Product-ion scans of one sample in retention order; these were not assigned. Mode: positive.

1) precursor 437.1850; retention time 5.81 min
105.0353 3
109.0989 3
135.0779 3
145.1008 3
149.0580 5
178.9999 3
197.0081 5
215.0199 11
225.0468 4
241.0715 3
259.0530 3
267.0477 5
285.0603 7
371.2094 3
399.0653 3
434.2520 4
435.2601 14
437.1837 100

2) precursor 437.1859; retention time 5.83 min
97.0966 5
105.0304 4
119.0829 6
147.1140 4
149.0572 10
177.1067 4
178.9981 5
189.1072 5
197.0053 6
215.0179 14
245.0662 6
263.0733 7
267.0517 5
285.0564 8
369.1864 6
371.2028 6
435.2666 21
437.1846 100

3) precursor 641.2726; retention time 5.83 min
125.0925 4
213.1061 4
227.1237 51
228.1263 8
245.0654 9
263.0754 25
301.0894 8
337.1002 7
415.1533 11
453.1704 86
454.1737 14
471.1806 37
472.1855 8
473.1942 4
641.2703 100

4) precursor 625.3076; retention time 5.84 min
477.9792 5
539.9941 11
558.0052 4
622.0167 100
623.0197 26
625.3077 11

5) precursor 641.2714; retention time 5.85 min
125.0938 6
149.0557 5
189.1089 5
227.1236 69
228.1268 16
245.0663 13
263.0753 27
301.0927 12
337.0994 13
338.1031 5
397.1547 7
415.1573 12
453.1706 98
454.1766 18
455.1767 5
471.1816 47
472.1888 9
641.2709 100

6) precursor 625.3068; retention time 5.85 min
477.9797 5
539.9944 11
622.0169 100
623.0196 26
625.3069 6

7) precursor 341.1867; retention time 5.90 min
105.0308 97
106.0360 5
149.0565 6
163.0724 100
164.0748 4
215.0180 5
285.1257 9
341.1870 52

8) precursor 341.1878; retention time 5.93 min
105.0310 100
163.0724 79
164.0754 7
215.0222 4
269.1291 5
285.1229 12
341.1879 66

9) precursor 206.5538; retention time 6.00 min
77.0367 14
95.0467 15
105.0318 100
106.0343 6
116.9969 5
147.9792 4
150.9824 13
160.9889 18
168.9939 11
178.9982 43
197.0082 83

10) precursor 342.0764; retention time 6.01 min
95.0473 6
105.0316 100
106.0348 9
149.0570 60
150.0598 5
150.9811 18
163.0724 13
168.9921 10
176.9977 5
194.9726 5
195.0060 10
212.9810 13
230.9926 6
238.9959 21
283.0215 22

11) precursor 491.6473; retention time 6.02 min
105.0313 40
149.0569 62
150.0605 7
197.0089 6
215.0185 10
267.0494 6
285.0599 9
334.0907 100
335.0933 12
371.0738 13
389.0835 9
475.0982 29
476.1017 8

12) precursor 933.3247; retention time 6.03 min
469.0390 8
619.2138 100
620.2168 34
621.2154 11
637.2234 11

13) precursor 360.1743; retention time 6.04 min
105.0311 30
149.0571 100
150.0602 12

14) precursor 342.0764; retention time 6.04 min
95.0464 6
105.0315 100
106.0349 7
149.0569 65
150.0604 4
150.9817 20
163.0721 14
168.9912 9
194.9706 4
195.0071 10
212.9807 16
220.9863 4
230.9913 6
238.9958 19
265.0079 5
283.0214 23

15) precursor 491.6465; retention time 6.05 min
105.0313 40
149.0570 62
150.0604 6
197.0088 7
215.0189 10
267.0497 6
285.0597 9
334.0910 100
335.0936 11
371.0743 12
389.0836 9
475.0984 30
476.1016 8

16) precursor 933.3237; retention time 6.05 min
469.0385 8
619.2137 100
620.2169 35
621.2147 10
637.2234 11

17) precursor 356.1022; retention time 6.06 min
105.0312 43
119.0467 6
149.0568 100
197.0082 6
215.0182 11
311.0744 5

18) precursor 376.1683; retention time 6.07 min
105.0312 19
149.0567 100
150.0603 10

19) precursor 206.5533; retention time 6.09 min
56.9645 7
77.0366 18
95.0475 20
105.0322 100
106.0345 4
116.9983 6
150.9796 7
160.9874 15
178.9983 46
184.0000 4
197.0085 62
198.0126 6

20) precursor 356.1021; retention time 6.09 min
105.0309 48
119.0463 8
149.0568 100
197.0081 8
215.0185 16
285.0593 5
311.0738 7

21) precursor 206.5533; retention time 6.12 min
77.0369 12
95.0468 26
105.0317 100
106.0342 9
116.9972 5
150.9830 9
160.9875 14
168.9898 7
178.9968 41
197.0087 69
198.0119 4

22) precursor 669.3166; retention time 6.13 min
337.0989 4
353.0726 7
355.2097 11
371.2030 7
373.2184 100
374.2214 16
391.2293 29
392.2317 7
669.3165 18

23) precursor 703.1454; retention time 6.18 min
149.0557 6
285.0590 6
389.0370 20
391.0373 4
407.0480 100
408.0506 22
409.0447 34
410.0479 6

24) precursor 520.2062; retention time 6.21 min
105.0308 10
149.0564 100
150.0604 9
184.0692 92
185.0727 4
193.0820 7
337.1205 4

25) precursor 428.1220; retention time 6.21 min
99.0433 7
105.0310 95
145.0147 13
149.0553 57
163.0237 34
178.9989 14
181.0338 18
197.0080 20
215.0193 35
245.0272 14
257.0697 7
263.0370 42
267.0492 22
271.0668 100
283.0254 6
285.0596 30
289.0538 16
371.0715 7

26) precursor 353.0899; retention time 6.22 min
105.0297 14
119.0450 7
145.0992 4
149.0534 12
197.0086 7
215.0178 6
223.0549 4
233.0736 100
234.0719 12
235.0773 5
337.1984 7
351.1622 5
351.2047 5

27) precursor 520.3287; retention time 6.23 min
124.9964 4
149.0563 28
184.0694 100
185.0717 7

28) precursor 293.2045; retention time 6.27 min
81.0672 6
95.0473 17
95.0819 4
105.0315 9
105.0685 6
121.0634 5
121.0971 5
133.0983 4
149.0933 5
151.1082 40
163.1122 4
165.1224 5
177.1207 4
178.9979 13
179.1390 5
197.0064 22
215.0186 34
293.2054 100

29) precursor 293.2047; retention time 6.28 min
81.0279 6
93.0701 6
95.0472 28
105.0308 32
149.0575 18
151.1087 73
152.1127 7
160.9868 9
164.1151 6
165.1244 8
178.9988 15
197.0080 48
215.0184 64
231.0454 6
233.0267 7
267.0509 13
285.0605 12
293.2045 100

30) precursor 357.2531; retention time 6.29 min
105.0293 13
142.1563 4
149.0548 4
163.0717 16
174.9868 5
192.9991 6
197.0065 3
215.0221 6
231.0479 7
247.0764 2
249.0597 26
250.0612 2
267.0678 8
285.0588 3
296.2523 4
333.1154 4
355.2723 4
357.2542 100

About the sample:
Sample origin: Homo sapiens
MS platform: maXis
Preparation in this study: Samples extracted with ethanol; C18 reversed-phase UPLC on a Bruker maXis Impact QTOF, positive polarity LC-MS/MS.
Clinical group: healthy late preterm infant
Method: C18 RP-UPLC maXis Impact positive mode
Material: oral cavity swab
Tags: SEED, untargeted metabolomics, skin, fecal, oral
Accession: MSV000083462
